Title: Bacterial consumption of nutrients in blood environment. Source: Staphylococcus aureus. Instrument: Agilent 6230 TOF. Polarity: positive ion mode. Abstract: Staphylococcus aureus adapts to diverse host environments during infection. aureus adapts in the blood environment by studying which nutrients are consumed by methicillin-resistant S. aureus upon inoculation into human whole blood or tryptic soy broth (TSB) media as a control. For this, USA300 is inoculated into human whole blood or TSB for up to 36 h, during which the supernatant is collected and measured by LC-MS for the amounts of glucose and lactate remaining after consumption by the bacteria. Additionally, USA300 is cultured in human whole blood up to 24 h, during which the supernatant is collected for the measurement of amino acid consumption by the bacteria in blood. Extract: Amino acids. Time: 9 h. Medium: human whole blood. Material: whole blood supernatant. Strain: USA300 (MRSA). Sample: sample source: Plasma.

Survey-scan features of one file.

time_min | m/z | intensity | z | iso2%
0.17 | 408.343 | 1.1e4 | - | -
0.19 | 540.436 | 8.4e3 | - | -
0.22 | 133.120 | 3.1e4 | - | -
0.22 | 341.269 | 1.2e4 | - | -
0.24 | 407.336 | 7.0e3 | - | -
0.26 | 280.167 | 9.1e3 | - | -
0.26 | 174.142 | 8.9e3 | - | -
0.26 | 403.226 | 7.9e3 | - | -
0.26 | 534.428 | 7.4e3 | - | -
0.31 | 466.344 | 8.2e3 | - | -
0.32 | 259.190 | 7.7e3 | - | -
0.32 | 158.965 | 6.9e3 | - | -
0.34 | 540.444 | 8.3e3 | - | -
0.36 | 413.305 | 1.3e4 | - | -
0.36 | 136.120 | 8.9e3 | - | -
0.37 | 519.351 | 7.0e3 | - | -
0.42 | 151.097 | 1.3e4 | - | -
0.42 | 151.127 | 8.0e3 | - | -
0.46 | 534.432 | 7.3e3 | - | -
0.47 | 405.118 | 7.5e3 | - | -
0.47 | 364.334 | 7.4e3 | - | -
0.49 | 260.168 | 7.8e3 | - | -
0.51 | 286.275 | 8.0e3 | - | -
0.52 | 539.373 | 1.2e4 | - | -
0.52 | 392.292 | 7.2e3 | - | -
0.56 | 527.433 | 7.7e3 | - | -
0.57 | 588.545 | 8.0e3 | - | -
0.59 | 497.261 | 6.7e3 | - | -
0.62 | 381.204 | 8.7e3 | - | -
0.62 | 459.326 | 8.0e3 | - | -
0.64 | 413.302 | 1.3e4 | - | -
0.64 | 293.176 | 8.4e3 | - | -
0.66 | 125.088 | 8.3e3 | - | -
0.67 | 377.210 | 7.1e3 | - | -
0.67 | 263.183 | 6.6e3 | - | -
0.69 | 408.341 | 1.2e4 | - | -
0.69 | 381.209 | 7.8e3 | - | -
0.72 | 300.206 | 8.2e3 | - | -
0.72 | 452.388 | 7.5e3 | - | -
0.74 | 438.030 | 2.0e4 | - | -
0.74 | 228.033 | 1.1e4 | - | -
0.74 | 142.111 | 7.9e3 | - | -
0.74 | 286.080 | 7.3e3 | - | -
0.76 | 433.075 | 1.9e4 | - | -
0.76 | 454.005 | 1.0e4 | - | -
0.76 | 295.215 | 9.1e3 | - | -
0.76 | 466.344 | 7.9e3 | - | -
0.76 | 206.054 | 6.8e3 | - | -
0.77 | 272.262 | 8.1e3 | - | -
0.77 | 483.276 | 7.0e3 | - | -
0.79 | 249.058 | 7.6e3 | - | -
0.79 | 827.214 | 7.4e3 | - | -
0.81 | 206.142 | 8.8e3 | - | -
0.81 | 460.312 | 7.2e3 | - | -
0.82 | 881.277 | 8.7e3 | - | -
0.82 | 419.309 | 8.1e3 | - | -
0.82 | 770.157 | 8.1e3 | - | -
0.84 | 104.075 | 1.3e4 | - | -
0.84 | 408.184 | 8.1e3 | - | -
0.84 | 293.182 | 7.3e3 | - | -
0.84 | 239.160 | 6.7e3 | - | -
0.86 | 519.351 | 1.1e4 | - | -
0.86 | 280.167 | 1.1e4 | - | -
0.86 | 528.408 | 8.9e3 | - | -
0.86 | 209.167 | 7.6e3 | - | -
0.87 | 492.324 | 1.7e4 | - | -
0.87 | 666.689 | 1.7e4 | 1 | -
0.87 | 535.355 | 1.5e4 | - | -
0.87 | 644.551 | 1.0e4 | - | -
0.87 | 474.110 | 6.6e3 | - | -
0.89 | 538.342 | 3.8e4 | - | -
0.89 | 149.120 | 2.2e4 | - | -
0.89 | 93.091 | 2.1e4 | - | -
0.89 | 496.308 | 2.0e4 | - | -
0.89 | 416.317 | 2.0e4 | 1 | -
0.89 | 179.161 | 1.6e4 | - | -
0.89 | 607.348 | 1.2e4 | - | -
0.89 | 448.331 | 1.1e4 | - | -
0.89 | 151.115 | 1.1e4 | - | -
0.89 | 596.377 | 1.0e4 | - | -
0.89 | 512.281 | 8.4e3 | - | -
0.89 | 352.119 | 7.3e3 | - | -
0.89 | 260.174 | 6.8e3 | - | -
0.91 | 174.142 | 1.1e4 | - | -
0.91 | 136.118 | 8.9e3 | - | -
0.91 | 91.075 | 8.3e3 | - | -
0.91 | 479.306 | 8.2e3 | - | -
0.91 | 466.350 | 7.6e3 | - | -
0.91 | 771.152 | 7.2e3 | - | -
0.91 | 87.087 | 6.9e3 | - | -
0.92 | 165.147 | 1.6e4 | - | -
0.92 | 426.201 | 1.2e4 | - | -
0.92 | 53.003 | 9.8e3 | - | -
0.92 | 369.264 | 8.5e3 | - | -
0.94 | 432.314 | 1.9e4 | - | -
0.94 | 766.467 | 1.3e4 | - | -
0.94 | 195.132 | 1.0e4 | - | -
0.94 | 350.149 | 8.8e3 | - | -
0.96 | 377.328 | 3.7e4 | - | -
0.96 | 174.136 | 2.0e4 | - | -
